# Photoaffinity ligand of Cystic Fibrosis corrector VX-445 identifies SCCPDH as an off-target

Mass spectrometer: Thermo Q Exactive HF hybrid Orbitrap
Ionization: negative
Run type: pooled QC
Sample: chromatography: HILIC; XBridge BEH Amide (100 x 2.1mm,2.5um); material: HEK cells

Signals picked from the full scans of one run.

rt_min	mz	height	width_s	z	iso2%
8.36	518.070	8.0e4	5	-	-
8.36	252.994	4.7e4	12	-	-
8.36	417.000	3.1e4	16	-	-
8.37	693.120	1.4e5	4	1	-
8.37	233.078	1.1e5	4	-	-
8.37	444.033	7.8e4	6	-	-
8.37	715.102	6.5e4	4	-	-
8.37	242.052	6.3e4	8	-	-
8.37	216.099	5.1e4	4	-	-
8.37	409.067	4.2e4	4	-	-
8.37	201.135	4.2e4	7	-	-
8.37	445.981	4.2e4	6	-	-
8.37	482.031	3.7e4	6	-	-
8.37	536.096	2.7e4	3	-	-
8.38	187.941	5.3e4	17	-	-
8.38	466.015	3.6e4	5	1	-
8.41	670.093	7.4e4	6	1	-
8.41	387.115	4.6e4	9	-	-
8.42	630.114	3.3e4	6	-	-
8.42	391.017	4.0e4	7	-	-
8.42	692.075	2.9e4	5	-	-
8.44	647.066	4.4e4	4	1	-
8.45	236.023	1.0e5	7	1	-
8.45	133.033	3.2e4	9	-	-
8.47	88.040	7.2e4	10	-	-
8.48	96.969	1.5e5	3	-	-
8.54	138.984	7.3e4	34	-	-
8.55	421.006	1.4e5	5	1	-
8.55	497.972	2.6e4	6	-	-
8.56	595.950	3.3e4	16	-	-
8.57	444.033	8.4e4	10	-	-
8.57	96.965	3.7e4	6	-	-
8.57	404.054	3.4e4	10	-	-
8.58	112.985	1.9e5	4	-	-
8.58	693.928	3.9e4	12	-	-
8.58	542.010	2.6e4	7	1	-
8.59	475.989	1.2e5	12	-	-
8.59	280.036	1.0e5	13	1	-
8.59	542.797	5.1e4	12	-	-
8.59	196.950	3.6e4	8	-	-
